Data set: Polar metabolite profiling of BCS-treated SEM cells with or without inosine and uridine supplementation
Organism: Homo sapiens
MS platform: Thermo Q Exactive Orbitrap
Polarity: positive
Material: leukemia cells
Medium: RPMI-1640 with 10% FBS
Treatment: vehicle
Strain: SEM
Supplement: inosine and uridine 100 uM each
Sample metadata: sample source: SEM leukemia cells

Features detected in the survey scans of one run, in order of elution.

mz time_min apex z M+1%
345.078 7.75 1.5e5 - -
225.048 7.77 5.8e5 - -
414.123 7.77 4.0e5 - -
155.045 7.77 2.7e5 - -
230.079 7.77 2.4e5 - -
282.081 7.77 2.3e5 - -
363.070 7.77 2.1e5 - -
285.105 7.77 2.1e5 - -
120.061 7.77 1.8e5 - -
280.102 7.79 9.2e5 - -
158.154 7.79 4.3e5 - -
263.087 7.79 1.6e5 - -
281.097 7.80 8.5e5 - -
247.093 7.80 4.3e5 - -
178.123 7.80 3.6e5 - -
217.082 7.80 2.9e5 - -
363.032 7.80 1.6e5 - -
813.682 7.80 1.6e5 - -
345.056 7.82 3.3e5 - -
234.077 7.82 2.3e5 - -
129.102 7.82 1.6e5 - -
377.203 7.82 1.5e5 - -
582.989 7.82 1.4e5 - -
722.507 7.84 2.0e5 - -
150.027 7.84 1.8e5 - -
170.065 7.84 1.7e5 - -
288.069 7.84 1.7e5 - -
178.071 7.84 1.3e5 - -
150.112 7.84 9.5e4 - -
228.111 7.86 3.8e5 - -
442.037 7.86 2.1e5 - -
172.152 7.86 1.9e5 - -
192.040 7.86 1.7e5 - -
179.064 7.86 1.3e5 - -
283.078 7.86 1.3e5 - -
71.939 7.86 1.1e5 - -
146.092 7.88 5.9e5 - -
459.073 7.88 3.5e5 - -
339.107 7.88 3.5e5 - -
102.128 7.88 3.4e5 - -
151.097 7.88 1.6e5 - -
154.100 7.90 3.7e5 - -
457.303 7.90 2.9e5 - -
131.162 7.90 1.7e5 - -
130.123 7.90 1.3e5 - -
445.382 7.90 1.3e5 - -
371.315 7.90 1.3e5 - -
464.092 7.90 9.2e4 - -
419.081 7.92 6.0e5 - -
234.061 7.92 2.8e5 - -
270.102 7.92 2.0e5 - -
290.268 7.92 1.2e5 - -
358.367 7.92 9.6e4 - -
686.097 7.94 4.8e5 1 16
542.069 7.94 3.6e5 - -
173.201 7.94 3.0e5 - -
172.133 7.94 2.3e5 - -
237.196 7.94 1.0e5 - -
718.573 7.94 1.0e5 - -
123.055 7.96 9.0e5 - -
463.088 7.96 5.7e5 - -
188.176 7.96 2.8e5 - -
190.050 7.96 1.4e5 - -
461.358 7.98 6.6e5 1 29
298.039 7.98 2.5e5 - -
400.253 7.98 1.9e5 - -
123.040 7.98 1.7e5 - -
125.090 7.98 1.5e5 - -
422.338 7.98 1.3e5 - -
548.504 7.98 1.2e5 - -
71.939 7.98 1.1e5 - -
225.039 7.98 1.0e5 - -
136.062 8.00 8.5e5 - -
73.790 8.00 3.5e5 - -
85.052 8.00 3.0e5 - -
293.145 8.00 2.5e5 - -
151.048 8.00 2.3e5 - -
412.389 8.00 1.8e5 - -
152.033 8.00 1.8e5 - -
809.521 8.00 1.7e5 - -
316.126 8.00 1.6e5 - -
410.373 8.00 1.5e5 - -
202.180 8.00 1.3e5 - -
344.227 8.00 1.3e5 - -
83.085 8.00 1.2e5 - -
315.174 8.00 1.1e5 - -
106.086 8.02 5.3e5 - -
130.041 8.02 4.8e5 - -
147.062 8.02 3.4e5 - -
281.061 8.02 2.7e5 - -
532.385 8.02 2.4e5 - -
164.143 8.02 2.1e5 - -
80.049 8.02 1.9e5 - -
193.159 8.02 1.6e5 - -
263.002 8.02 1.5e5 - -
174.128 8.02 1.2e5 - -
130.042 8.04 7.3e5 - -
130.059 8.04 5.3e5 - -
150.128 8.04 3.1e5 - -
251.185 8.04 2.2e5 - -
